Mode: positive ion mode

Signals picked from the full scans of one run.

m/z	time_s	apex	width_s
114.976	219	1.2e1	5
100.506	219	6.1e0	5
102.092	220	2.4e1	45
171.997	220	8.3e0	3
130.967	220	4.1e1	4
186.956	220	2.6e1	6
258.892	220	6.1e0	2
115.963	221	8.1e0	7
139.992	223	7.5e0	2
142.962	224	7.2e0	5
100.510	225	1.3e1	7
156.972	225	9.1e0	4
149.956	225	6.1e0	4
115.969	225	1.4e1	5
110.018	226	1.3e1	5
236.942	226	6.1e0	8
452.169	226	1.8e1	5
145.936	227	1.1e1	5
597.150	227	1.6e1	8
130.006	228	7.1e0	3
159.973	228	7.1e0	5
580.147	228	4.9e1	6
727.219	230	2.2e1	3
130.969	230	4.6e1	29
406.173	231	3.4e1	4
114.970	231	2.0e1	3
158.002	231	1.7e1	8
613.144	231	4.3e1	4
683.088	231	8.1e0	6
563.139	232	4.6e1	6
245.189	232	4.6e1	2
406.166	232	3.6e1	9
171.997	232	9.1e0	5
579.149	232	2.7e1	2
123.118	233	7.1e0	4
209.158	235	3.6e1	4
100.508	235	9.1e0	4
1275.251	235	3.7e1	3
169.977	235	7.1e0	3
333.043	236	2.4e1	5
111.987	236	1.4e1	3
158.004	236	1.2e1	3
112.961	236	2.0e1	4
681.173	236	6.1e0	4
556.595	236	6.1e0	2
153.126	236	5.1e0	4
139.023	238	7.1e0	4
640.273	238	2.6e1	4
422.160	239	2.5e1	3
111.020	239	3.3e1	17
159.964	240	1.0e1	9
100.508	240	1.0e1	6
201.011	240	9.1e0	6
130.015	240	8.1e0	3
337.062	240	3.7e1	4
112.967	240	1.2e1	3
653.317	243	2.2e1	3
112.016	243	1.4e1	8
117.939	243	9.1e0	13
111.020	243	3.2e1	17
154.994	243	1.8e1	3
587.142	244	2.8e1	2
547.158	244	4.8e1	4
143.963	244	1.0e1	4
110.020	245	1.1e1	6
1068.119	245	3.1e1	3
293.063	246	2.4e1	3
677.140	246	1.4e1	3
612.170	246	9.1e0	4
130.971	248	4.6e1	3
186.960	248	3.5e1	16
159.105	248	1.8e1	2
100.511	248	7.1e0	6
773.207	249	2.0e1	4
114.972	249	8.1e0	5
618.074	250	5.1e1	2
619.073	250	4.6e1	3
592.126	250	2.9e1	5
331.554	250	1.2e1	4
330.553	250	2.2e1	4
1129.306	250	1.7e1	3
618.559	250	1.7e1	5
111.986	251	1.6e1	8
115.968	251	1.4e1	6
181.049	252	3.6e1	4
102.092	252	2.7e1	3
130.006	252	7.1e0	4
159.966	252	6.1e0	5
139.019	252	5.7e0	5
100.508	253	1.2e1	4
112.961	254	8.1e0	6
130.969	254	5.0e1	8
111.983	254	1.4e1	2
185.988	254	9.1e0	4
117.958	254	8.1e0	4
155.001	255	1.7e1	10
592.248	255	6.1e0	4
237.194	255	4.6e1	2
650.086	257	3.7e1	3
325.043	257	2.1e1	3
597.589	257	1.9e1	5
618.163	257	1.2e1	4
1245.257	257	3.2e1	2
945.145	257	1.3e1	2
600.364	257	7.7e0	4
327.041	257	6.6e0	4
552.317	258	1.6e1	2
646.083	258	1.3e1	3
1213.313	258	1.1e1	4
529.043	258	2.3e1	3
114.975	258	1.1e1	8
102.091	259	1.3e1	3
143.970	259	7.1e0	5
115.965	259	1.3e1	4
102.023	259	6.1e0	4
157.999	260	1.2e1	3
111.983	261	1.8e1	4
137.992	262	6.1e0	4
741.214	262	2.5e1	3
139.024	262	6.1e0	5
111.020	263	4.3e1	25
112.015	263	1.7e1	12
158.006	263	1.2e1	4
573.102	263	9.1e0	2
566.178	263	2.1e1	5
756.192	263	1.9e1	4
114.973	264	1.2e1	12
664.054	264	1.8e1	3
115.969	265	1.0e1	6
422.059	265	6.1e0	5
657.170	265	1.9e1	2
102.091	265	1.8e1	4
624.647	265	1.6e1	4
841.131	265	1.5e1	4
139.016	266	9.9e0	2
611.149	267	1.1e1	4
201.009	267	1.0e1	6
158.003	268	1.5e1	4
241.889	268	8.1e0	5
186.958	268	3.3e1	4
130.011	268	6.1e0	4
169.979	269	1.5e1	6
771.213	270	1.9e1	3
126.962	270	6.1e0	5
224.000	270	6.1e0	4
258.898	270	6.1e0	6
154.991	271	1.4e1	3
715.137	272	3.7e1	4
596.174	272	1.8e1	7
332.226	272	1.4e1	3
279.177	272	4.9e1	2
128.954	273	4.9e1	60
158.008	273	1.9e1	9
112.016	274	1.9e1	14
111.022	275	3.8e1	8
102.094	276	2.4e1	21
788.218	276	1.8e1	3
149.954	276	6.1e0	2
186.958	277	3.5e1	9
115.968	277	1.5e1	12
110.019	277	1.5e1	13
130.009	277	6.4e0	3
347.167	278	3.9e1	3
182.985	278	1.3e1	6
102.013	279	6.7e0	4
593.160	280	2.3e1	3
609.187	280	1.6e1	3
787.220	280	2.6e1	4
318.182	281	6.1e0	3
169.982	281	1.2e1	7
157.999	282	1.5e1	6
465.140	283	8.1e0	5
155.003	284	2.2e1	6
655.199	284	1.2e1	2
145.933	284	1.1e1	4
128.955	285	4.5e1	7
111.021	285	4.2e1	10
171.993	285	7.1e0	6
656.185	285	5.1e0	2
159.969	285	1.5e1	6
156.965	285	5.9e0	5
111.987	286	1.5e1	7
112.018	286	1.9e1	14
117.963	287	8.0e0	7
186.962	287	3.4e1	13
115.965	288	1.7e1	14
578.178	288	7.1e0	2
595.190	290	2.2e1	4
111.983	290	2.1e1	8
827.653	290	7.1e0	3
102.019	290	6.1e0	3
758.391	290	5.1e0	2
375.012	291	4.7e1	3
195.061	291	1.3e1	4
857.169	291	1.1e1	3
795.135	291	4.0e1	4
813.192	291	1.6e1	5
624.293	291	1.3e1	6
177.055	292	4.6e1	6
775.890	292	1.6e1	4
